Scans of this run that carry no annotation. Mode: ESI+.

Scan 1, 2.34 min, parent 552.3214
88.1140 | 2307 / 104.1082 | 70 / 119.0831 | 62 / 120.0930 | 244 / 184.0766 | 414 / 220.1219 | 102 / 235.1549 | 281 / 238.1656 | 106 / 331.1409 | 241 / 331.1577 | 62 /
358.2532 | 87 / 455.1205 | 98 / 455.1389 | 579 / 492.2368 | 305 / 496.3430 | 765 / 499.4073 | 102 / 499.4530 | 51 / 507.3444 | 52 / 511.1862 | 103 / 511.2063 | 739 /
535.2839 | 1388 / 552.3239 | 9999

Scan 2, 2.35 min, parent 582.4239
104.1086 | 258 / 184.0739 | 1005 / 506.3620 | 648 / 524.3715 | 9999 / 582.4255 | 1344

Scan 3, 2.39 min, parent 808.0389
104.1072 | 162 / 487.2792 | 2207 / 524.3688 | 158 / 546.3527 | 9999 / 547.3575 | 356 / 627.4658 | 113 / 808.0305 | 2270

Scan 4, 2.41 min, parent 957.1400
104.1067 | 539 / 487.2755 | 1145 / 488.2744 | 170 / 492.3402 | 352 / 492.3591 | 298 / 493.3434 | 373 / 524.3768 | 352 / 530.3666 | 276 / 530.3818 | 243 / 533.3113 | 177 /
546.3515 | 6489 / 547.3635 | 1438 / 555.2744 | 181 / 560.3779 | 182 / 562.3107 | 228 / 584.3715 | 186 / 616.1798 | 787 / 617.1786 | 1349 / 617.2200 | 239 / 671.2596 | 199 /
674.2615 | 449 / 675.2303 | 237 / 675.2908 | 449 / 786.4830 | 323 / 806.8882 | 164 / 815.8688 | 494 / 815.9398 | 274 / 816.0135 | 2551 / 816.5072 | 521 / 897.4890 | 345 /
897.6768 | 230 / 901.4689 | 231 / 901.4931 | 173 / 926.9656 | 351 / 927.0168 | 410 / 957.1392 | 9999

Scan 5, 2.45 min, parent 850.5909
184.0779 | 104 / 465.2331 | 1820 / 478.3242 | 89 / 487.2782 | 1525 / 518.3141 | 93 / 546.3527 | 5932 / 547.3630 | 95 / 568.3344 | 1138 / 659.2853 | 105 / 667.4531 | 237 /
667.4755 | 290 / 730.4180 | 441 / 790.3761 | 287 / 790.4515 | 502 / 791.4249 | 258 / 791.4634 | 316 / 850.5830 | 9999

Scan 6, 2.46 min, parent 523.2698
59.0643 | 1153 / 88.1128 | 155 / 89.1143 | 98 / 95.0845 | 61 / 131.0853 | 142 / 135.0775 | 120 / 145.0983 | 75 / 184.0725 | 63 / 185.0673 | 85 / 235.1475 | 333 /
237.1784 | 96 / 321.2263 | 56 / 327.2227 | 84 / 331.1298 | 57 / 331.1399 | 184 / 331.1573 | 94 / 349.3053 | 87 / 372.9630 | 120 / 403.2125 | 4184 / 403.2434 | 114 /
421.2207 | 127 / 459.4142 | 166 / 463.1287 | 446 / 463.1541 | 167 / 463.2241 | 668 / 463.2582 | 267 / 463.2854 | 178 / 469.3942 | 471 / 485.3468 | 103 / 487.3778 | 69 /
487.4188 | 526 / 505.4236 | 1676 / 506.2367 | 140 / 506.2606 | 105 / 521.6146 | 106 / 523.2704 | 9999

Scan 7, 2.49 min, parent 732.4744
184.0716 | 220 / 467.3775 | 67 / 489.3373 | 142 / 489.3581 | 839 / 531.4023 | 90 / 547.3179 | 88 / 547.3412 | 168 / 549.4075 | 607 / 549.4561 | 59 / 613.3453 | 673 /
634.4327 | 138 / 637.3191 | 110 / 659.3079 | 64 / 672.2549 | 81 / 672.4111 | 235 / 673.4050 | 1588 / 673.4293 | 202 / 696.4288 | 87 / 715.5411 | 67 / 732.4767 | 9999

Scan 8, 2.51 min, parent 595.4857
139.1153 | 592 / 243.2160 | 261 / 263.2426 | 462 / 277.2198 | 279 / 279.2354 | 1498 / 291.2304 | 457 / 297.2466 | 519 / 307.2825 | 469 / 316.1993 | 387 / 319.1996 | 269 /
333.2764 | 305 / 375.3251 | 324 / 375.3621 | 713 / 391.3587 | 1035 / 392.3522 | 265 / 403.3661 | 370 / 405.3725 | 1896 / 417.3285 | 273 / 419.3675 | 274 / 421.3705 | 549 /
434.3458 | 279 / 435.3500 | 1711 / 449.3574 | 284 / 463.3828 | 720 / 475.2993 | 292 / 535.2021 | 310 / 535.2402 | 658 / 541.4385 | 311 / 542.4741 | 662 / 559.4784 | 3895 /
560.4808 | 5454 / 577.4806 | 9999 / 578.4900 | 2695 / 578.5132 | 604 / 593.5746 | 245 / 595.4944 | 7322

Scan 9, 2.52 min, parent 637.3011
147.1171 | 84 / 239.0483 | 98 / 337.0244 | 823 / 393.0876 | 840 / 469.1181 | 577 / 525.1804 | 2551 / 581.2424 | 7348 / 635.2727 | 80 / 637.3043 | 9999

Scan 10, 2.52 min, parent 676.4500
184.0720 | 2072 / 469.1275 | 109 / 477.2336 | 109 / 525.1839 | 119 / 581.2247 | 98 / 582.2487 | 179 / 616.1787 | 3951 / 616.4243 | 187 / 637.3040 | 377 / 638.3167 | 143 /
640.4617 | 120 / 676.4559 | 9999

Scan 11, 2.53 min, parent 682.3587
337.0237 | 76 / 393.0860 | 74 / 525.1815 | 336 / 581.2419 | 1442 / 637.3043 | 2854 / 680.1861 | 67 / 682.3622 | 9999

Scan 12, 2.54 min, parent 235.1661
57.0769 | 637 / 98.9770 | 229 / 114.9506 | 164 / 123.0438 | 340 / 152.1118 | 283 / 155.0697 | 286 / 179.1049 | 2364 / 190.0884 | 106 / 200.0973 | 433 / 203.0862 | 327 /
205.0995 | 658 / 218.1065 | 226 / 219.1113 | 567 / 220.1224 | 446 / 235.1694 | 9999

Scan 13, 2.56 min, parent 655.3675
337.0233 | 262 / 338.0278 | 143 / 393.0859 | 271 / 394.0903 | 242 / 469.1168 | 131 / 470.1217 | 196 / 525.1790 | 489 / 526.1817 | 1069 / 581.2401 | 1122 / 582.2433 | 3374 /
637.3039 | 606 / 638.3045 | 9999 / 639.3146 | 238

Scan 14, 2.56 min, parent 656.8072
337.0222 | 311 / 338.0273 | 180 / 339.0224 | 173 / 393.0853 | 406 / 394.0881 | 108 / 469.1161 | 186 / 470.1218 | 128 / 471.1198 | 109 / 525.1801 | 908 / 526.1769 | 400 /
527.1840 | 760 / 528.1881 | 106 / 581.2396 | 3567 / 582.2461 | 1025 / 583.2478 | 3393 / 584.2476 | 642 / 637.3030 | 9999 / 638.3046 | 718 / 639.3099 | 9086 / 640.3134 | 2829 /
648.2897 | 311 / 654.3292 | 1349 / 656.8067 | 2727

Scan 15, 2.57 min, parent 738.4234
100.1132 | 83 / 101.1090 | 234 / 102.0911 | 90 / 102.1287 | 2741 / 525.1844 | 135 / 581.2404 | 477 / 637.3018 | 1415 / 659.2853 | 67 / 736.0665 | 59 / 738.4194 | 9999

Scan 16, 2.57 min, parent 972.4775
525.1765 | 221 / 581.2401 | 1638 / 582.2484 | 112 / 637.3026 | 9999 / 638.3090 | 1058 / 654.3294 | 3208 / 655.3320 | 293 / 972.4767 | 2066

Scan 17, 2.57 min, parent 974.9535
525.1748 | 255 / 581.2364 | 1576 / 582.2437 | 243 / 637.3024 | 9999 / 638.3059 | 1766 / 639.3065 | 647 / 640.3090 | 391 / 641.3232 | 193 / 654.3284 | 2046 / 655.3314 | 277 /
656.3324 | 166 / 659.2831 | 6884 / 660.2877 | 646 / 966.4323 | 224 / 966.9437 | 163 / 974.9541 | 5956

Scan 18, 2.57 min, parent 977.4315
659.2852 | 9999 / 660.2855 | 793 / 661.2905 | 136 / 977.4318 | 7094

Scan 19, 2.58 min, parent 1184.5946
119.0862 | 284 / 133.0642 | 109 / 263.1270 | 157 / 307.1180 | 208 / 397.2007 | 570 / 411.1787 | 312 / 531.2724 | 9999 / 548.2965 | 1265 / 637.3018 | 495 / 654.3311 | 159 /
1184.5934 | 3615

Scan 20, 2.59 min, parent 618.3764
88.0760 | 56 / 88.1136 | 3235 / 119.0843 | 98 / 133.0650 | 70 / 263.1341 | 63 / 337.2332 | 101 / 339.2445 | 58 / 340.2422 | 59 / 411.1862 | 56 / 531.2603 | 69 /
531.2832 | 258 / 555.4366 | 54 / 616.4028 | 148 / 616.4673 | 57 / 618.3774 | 9999

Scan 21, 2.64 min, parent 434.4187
88.1140 | 9999 / 120.0930 | 851 / 136.0858 | 388 / 159.1190 | 420 / 314.2060 | 590 / 351.2387 | 208 / 378.1019 | 431 / 399.3307 | 222 / 417.2193 | 1699 / 434.4156 | 9657

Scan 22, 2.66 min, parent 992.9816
59.0631 | 116 / 581.2211 | 1379 / 637.2973 | 9999 / 637.3447 | 342 / 638.3010 | 1465 / 654.3132 | 231 / 654.3366 | 1272 / 659.2805 | 1625 / 659.3071 | 116 / 695.3574 | 5756 /
696.3381 | 358 / 696.3705 | 2722 / 992.9846 | 997

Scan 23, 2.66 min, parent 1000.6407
151.0965 | 3042 / 347.3153 | 3471 / 364.2217 | 160 / 364.3393 | 9999 / 581.2461 | 221 / 637.3004 | 655 / 654.3404 | 152 / 659.2881 | 196 / 682.3589 | 618 / 710.3969 | 239 /
940.6708 | 155 / 1000.6353 | 3459

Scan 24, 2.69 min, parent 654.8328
337.0240 | 367 / 393.0865 | 388 / 469.1092 | 235 / 525.1805 | 1196 / 526.1819 | 485 / 581.2410 | 4372 / 582.2443 | 2213 / 637.3034 | 9999 / 638.3075 | 7455

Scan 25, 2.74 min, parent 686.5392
89.0613 | 106 / 133.0860 | 231 / 156.1127 | 69 / 177.1131 | 172 / 221.1404 | 93 / 299.2963 | 112 / 313.1173 | 52 / 343.3220 | 134 / 369.1912 | 97 / 459.2761 | 87 /
557.2124 | 113 / 581.4631 | 92 / 613.2718 | 251 / 623.4638 | 78 / 626.3694 | 78 / 650.3759 | 56 / 651.5076 | 70 / 669.3300 | 1387 / 669.5107 | 1474 / 686.5377 | 9999

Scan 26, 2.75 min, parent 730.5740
89.0619 | 98 / 133.0841 | 180 / 177.1141 | 210 / 184.0736 | 281 / 199.1471 | 61 / 200.1429 | 105 / 200.2358 | 279 / 265.1684 | 52 / 299.2934 | 173 / 343.3171 | 81 /
343.3301 | 62 / 694.3924 | 95 / 713.5414 | 1122 / 728.2332 | 55 / 730.5636 | 9999

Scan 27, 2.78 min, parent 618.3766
88.0772 | 94 / 88.1139 | 4668 / 119.0862 | 60 / 397.2050 | 66 / 531.2729 | 378 / 618.3752 | 9999

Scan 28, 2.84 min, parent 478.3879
88.1147 | 9999 / 165.0913 | 422 / 237.1044 | 144 / 297.1255 | 162 / 355.2307 | 265 / 418.2417 | 192 / 443.3474 | 198 / 478.3854 | 9228

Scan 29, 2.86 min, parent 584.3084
107.0490 | 307 / 131.0872 | 210 / 145.0639 | 134 / 147.0778 | 116 / 159.0809 | 2007 / 175.0145 | 535 / 220.1809 | 146 / 231.0784 | 659 / 253.1257 | 238 / 371.2127 | 105 /
483.1938 | 1371 / 531.4681 | 162 / 539.2542 | 9071 / 549.4594 | 238 / 567.4682 | 126 / 584.3129 | 9999

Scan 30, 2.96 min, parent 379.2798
59.0660 | 161 / 84.0808 | 218 / 100.1157 | 133 / 101.1108 | 255 / 127.0888 | 137 / 152.0472 | 143 / 194.0872 | 169 / 196.9426 | 356 / 211.2084 | 321 / 212.2162 | 161 /
214.9536 | 1797 / 225.1567 | 149 / 236.1409 | 424 / 254.1453 | 352 / 254.1642 | 123 / 257.0069 | 319 / 258.9464 | 267 / 258.9577 | 284 / 258.9765 | 124 / 275.0083 | 256 /
278.1488 | 147 / 280.0943 | 148 / 294.2100 | 152 / 296.1655 | 1140 / 296.2059 | 266 / 296.2257 | 133 / 319.0070 | 138 / 319.1532 | 138 / 319.1989 | 197 / 319.2486 | 138 /
319.2758 | 148 / 337.1418 | 162 / 337.1823 | 142 / 337.2229 | 182 / 362.2706 | 189 / 379.2816 | 9999

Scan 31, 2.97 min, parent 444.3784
59.0639 | 3735 / 59.0847 | 205 / 88.1123 | 175 / 102.1282 | 135 / 185.1154 | 73 / 315.1786 | 95 / 345.3476 | 99 / 367.3133 | 51 / 381.3644 | 417 / 399.2442 | 187 /
409.2689 | 54 / 409.3602 | 297 / 427.2582 | 110 / 427.2903 | 110 / 427.3084 | 402 / 427.3478 | 221 / 444.3786 | 9999

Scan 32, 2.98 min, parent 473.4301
59.0640 | 1022 / 88.0772 | 525 / 88.1139 | 9857 / 306.1868 | 203 / 390.2050 | 114 / 413.2651 | 981 / 414.2752 | 236 / 473.4308 | 9999

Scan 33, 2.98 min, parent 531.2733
91.0557 | 90 / 111.0454 | 92 / 115.0555 | 61 / 117.0698 | 86 / 119.0865 | 4870 / 129.0537 | 55 / 133.0654 | 1006 / 135.0813 | 137 / 157.0993 | 70 / 177.0907 | 53 /
199.1132 | 65 / 217.1202 | 71 / 235.1479 | 297 / 237.1645 | 135 / 243.1015 | 169 / 247.1335 | 59 / 253.1624 | 76 / 261.1118 | 106 / 263.1282 | 926 / 279.1206 | 111 /
307.1176 | 461 / 397.2014 | 1008 / 411.1804 | 714 / 529.5806 | 70 / 531.2733 | 9999

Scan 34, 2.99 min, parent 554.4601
133.0860 | 241 / 207.0328 | 1130 / 223.0640 | 2170 / 267.0015 | 2269 / 281.0520 | 1885 / 297.0815 | 644 / 327.1982 | 266 / 341.0262 | 260 / 355.0696 | 5698 / 371.1017 | 9999 /
419.1877 | 319 / 420.1891 | 1029 / 429.0873 | 368 / 445.1229 | 253 / 519.1297 | 265 / 519.4460 | 335 / 537.1458 | 774 / 537.4371 | 531 / 554.4568 | 2620

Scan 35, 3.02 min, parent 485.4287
55.0593 | 53 / 59.0653 | 439 / 74.1031 | 184 / 83.0867 | 814 / 88.1144 | 469 / 100.1134 | 3459 / 102.1369 | 289 / 157.0986 | 179 / 265.1802 | 233 / 335.1982 | 1372 /
365.2551 | 409 / 370.3520 | 137 / 444.3007 | 151 / 468.4074 | 464 / 485.4260 | 9999

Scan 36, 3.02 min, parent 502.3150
88.1139 | 4934 / 107.0902 | 946 / 119.0828 | 499 / 133.0645 | 1644 / 159.1168 | 865 / 189.0887 | 419 / 201.1250 | 1296 / 297.1184 | 525 / 323.2193 | 1232 / 351.1949 | 5566 /
359.2017 | 577 / 370.3669 | 2639 / 382.2644 | 1787 / 403.3174 | 918 / 442.1672 | 320 / 443.2690 | 962 / 502.3166 | 9999

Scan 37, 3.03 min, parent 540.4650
88.1073 | 212 / 88.1160 | 480 / 107.0866 | 312 / 117.0745 | 326 / 137.1348 | 397 / 147.1159 | 549 / 177.1075 | 401 / 185.0973 | 308 / 185.1324 | 308 / 189.1663 | 415 /
201.1730 | 214 / 207.1758 | 868 / 215.1899 | 774 / 217.2029 | 444 / 223.1670 | 338 / 225.1888 | 339 / 237.1862 | 348 / 251.1918 | 870 / 251.2050 | 1315 / 277.2535 | 377 /
327.1843 | 409 / 327.2088 | 1929 / 347.3217 | 421 / 405.3282 | 1366 / 441.4075 | 950 / 445.4023 | 716 / 451.3998 | 1442 / 459.4168 | 2342 / 469.4014 | 4257 / 477.3818 | 494 /
487.3939 | 499 / 487.4151 | 4018 / 505.4232 | 9999 / 523.3489 | 690 / 523.3973 | 345 / 523.4329 | 8808

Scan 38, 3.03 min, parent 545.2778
119.0916 | 406 / 144.9463 | 175 / 165.0296 | 817 / 183.0428 | 1498 / 215.0771 | 142 / 229.0016 | 3581 / 295.2275 | 334 / 321.2327 | 232 / 321.2452 | 174 / 379.1080 | 1166 /
435.1679 | 9999 / 462.2558 | 278 / 545.2819 | 5908

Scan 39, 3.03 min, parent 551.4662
59.0624 | 230 / 119.0836 | 436 / 135.1214 | 232 / 141.0512 | 119 / 217.2050 | 295 / 309.1268 | 703 / 347.2993 | 746 / 391.3245 | 1187 / 417.3707 | 817 / 447.2404 | 423 /
468.2226 | 433 / 491.3369 | 665 / 493.3625 | 888 / 515.4376 | 681 / 515.4604 | 875 / 533.4570 | 9999 / 534.2557 | 693 / 534.2827 | 2526 / 551.4653 | 7630

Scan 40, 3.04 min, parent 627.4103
59.0662 | 190 / 97.0766 | 110 / 167.0685 | 271 / 203.1487 | 120 / 219.1742 | 9999 / 433.3583 | 378 / 434.3708 | 1141 / 545.1760 | 131 / 567.2557 | 200 / 610.3914 | 745 /
627.4124 | 7402

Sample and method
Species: Homo sapiens
This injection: method: reversed-phase LC-MS, positive mode, QTOF; treatment: peak exercise; clinical group: scleroderma, low risk of PAH; material: plasma
Project: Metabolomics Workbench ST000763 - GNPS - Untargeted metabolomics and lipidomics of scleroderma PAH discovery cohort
